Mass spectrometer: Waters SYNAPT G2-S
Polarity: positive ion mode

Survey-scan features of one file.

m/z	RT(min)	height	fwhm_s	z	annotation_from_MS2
390.1971	12.68	8.6e3	21	-
508.0014	12.74	3.3e4	17	-
466.2132	12.83	3.1e4	12	-
329.1925	12.89	3.2e4	26	-
431.2344	12.89	1.2e4	21	-
184.0736	13.04	2.3e6	17	-	C5H15NO4P+
104.1074	13.04	1.0e5	17	-
795.2868	13.04	8.7e3	17	-
812.3846	13.04	8.2e3	12	3
250.0932	13.10	7.5e4	17	-
399.1430	13.10	3.2e4	17	-	C15H23N6O5S+
298.0960	13.10	2.3e4	21	-
136.0620	13.10	1.3e4	30	-
295.1493	13.18	2.2e4	39	1
277.1391	13.18	1.2e4	26	-
259.1285	13.18	1.1e4	56	-
812.0748	13.24	1.9e4	17	-
542.1462	13.33	9.0e4	16	-
526.1723	13.33	3.4e4	16	-
504.1907	13.33	3.3e4	16	1
486.1796	13.33	8.8e3	17	-
328.6946	13.39	1.0e4	17	-
345.0770	13.53	3.0e4	14	-
122.0714	13.53	2.6e4	14	-
746.2087	13.68	2.3e4	17	-
704.1973	13.74	7.7e4	17	-
688.2236	13.74	3.9e4	17	-
730.2319	13.74	1.2e4	34	-
842.0534	13.74	1.1e4	14	-
801.8101	13.74	8.3e3	16	-
666.2421	13.83	1.8e5	16	1
648.2314	13.83	4.6e4	12	-
239.1134	13.83	1.7e4	39	-
298.1864	13.83	1.6e4	39	-
847.5573	13.83	1.0e4	21	-
832.4003	13.83	8.3e3	42	-
705.1822	13.89	1.3e6	17	1
689.2082	13.89	7.3e5	17	1
839.4527	13.89	5.7e4	17	-
839.4014	13.89	5.2e4	21	-
839.5032	13.89	4.3e4	17	-
839.3520	13.89	4.1e4	17	-
799.4815	13.89	3.9e4	21	-
799.5738	13.89	3.6e4	12	-
799.5262	13.89	3.5e4	12	-
799.4322	13.89	3.5e4	12	-
839.2516	13.89	3.1e4	30	-
839.2992	13.89	3.0e4	12	-
763.3209	13.89	2.6e4	17	-
763.1803	13.89	2.6e4	17	-
763.1407	13.89	2.5e4	26	-
799.3373	13.89	2.3e4	21	3
839.6512	13.89	2.2e4	26	-
763.3633	13.89	2.2e4	30	-
763.0485	13.89	2.2e4	12	-
839.2041	13.89	1.7e4	21	2
799.3778	13.89	1.6e4	17	3
763.2322	13.89	1.5e4	25	-
763.2756	13.89	1.5e4	16	-
730.0422	13.89	1.3e4	16	-
785.7897	13.89	1.2e4	17	-
729.9599	13.89	1.1e4	21	-
730.1756	13.89	9.1e3	12	-
808.7929	13.95	2.2e4	16	-
808.9463	13.95	1.6e4	26	-
799.6261	13.95	1.3e4	25	-
808.8567	13.95	9.0e3	25	-
763.4100	13.95	8.8e3	37	-
808.7444	14.03	2.1e4	17	-
808.8958	14.03	2.0e4	17	-
808.6909	14.03	1.2e4	21	-
809.0470	14.03	1.1e4	25	-
808.6558	14.03	8.5e3	21	3
808.8355	14.03	8.3e3	30	-
763.5035	14.32	9.6e3	56	-
814.5354	14.32	9.4e3	25	-
814.4780	14.32	8.9e3	39	-
613.1567	14.39	1.5e4	60	1
651.1128	14.39	8.3e3	42	-
704.1983	14.45	8.3e4	16	-
666.2425	14.45	3.3e4	16	-
688.2235	14.45	2.6e4	16	-
770.7305	14.45	1.9e4	25	-
770.5652	14.45	1.3e4	30	3
771.0616	14.45	1.2e4	16	-
660.9136	14.45	1.1e4	16	-
660.7693	14.45	1.1e4	21	-
660.6254	14.45	9.5e3	16	-
822.5539	14.53	9.3e3	17	-
828.2929	14.74	2.7e4	21	-
765.0845	14.82	1.6e4	25	-
689.1964	14.82	1.1e4	26	-
814.1433	14.88	2.4e4	21	-
309.1648	14.88	2.4e4	21	-
814.0505	14.88	2.3e4	25	-
746.3803	14.88	2.3e4	34	-
746.2957	14.88	2.1e4	21	-
814.3273	14.88	1.9e4	25	-
814.2350	14.88	1.8e4	21	-
746.4640	14.88	1.8e4	21	-
814.4138	14.88	1.7e4	25	-
813.9568	14.88	1.7e4	21	-
828.8787	14.88	1.6e4	21	-
759.8847	14.88	1.5e4	25	-
759.8028	14.88	1.5e4	21	-
225.1228	14.88	1.4e4	21	-
828.6929	14.88	1.4e4	21	-
746.2140	14.88	1.4e4	26	3
828.7812	14.88	1.3e4	17	-
759.9690	14.88	1.3e4	16	-
759.7179	14.88	1.3e4	16	3
829.0533	14.88	1.3e4	17	-
746.6315	14.88	1.1e4	21	-
291.1538	14.88	1.1e4	25	-
689.0456	14.88	1.1e4	21	-
273.1436	14.88	1.0e4	25	-
760.1337	14.88	9.8e3	26	-
688.9688	14.88	9.0e3	21	-
746.7135	14.88	8.9e3	30	-
203.1502	14.95	1.8e5	42	1
158.1288	14.95	1.4e4	42	-
116.0709	14.95	1.3e4	42	-
828.9632	14.95	1.2e4	30	-
689.1199	14.95	1.2e4	21	-
813.8732	14.95	9.4e3	21	-
701.4347	14.95	8.5e3	17	-
605.3073	15.09	3.5e4	17	2
404.1738	15.09	1.3e4	30	1
829.4299	15.09	1.3e4	17	-
551.3000	15.17	3.7e4	14	2
266.1592	15.17	1.2e4	17	-
832.2379	15.38	7.2e4	29	1
296.0657	15.44	8.4e3	29	1
627.1989	15.52	8.7e3	24	1
246.1811	15.58	1.1e5	33	1
829.6644	15.80	1.3e4	24	1
841.6639	15.80	1.1e4	25	1
815.6487	15.80	1.1e4	25	1
803.6493	15.80	1.1e4	29	1
355.0693	15.86	3.0e4	177	1
843.6792	15.86	1.9e4	29	1
817.6635	15.86	1.6e4	29	1
429.0875	15.86	1.1e4	107	1
281.0507	15.92	2.0e4	161	1
831.6794	15.92	1.5e4	29	1
341.0173	15.92	1.5e4	144	1
845.6944	16.06	1.7e4	29	1
684.2007	16.96	5.5e4	246	-
759.2196	16.96	4.7e4	251	-
760.2179	16.96	3.7e4	251	-
758.2189	17.16	6.1e4	246	-
686.1994	17.16	2.7e4	242	1
685.2013	17.24	3.4e4	246	-
761.2176	17.30	1.7e4	251	1
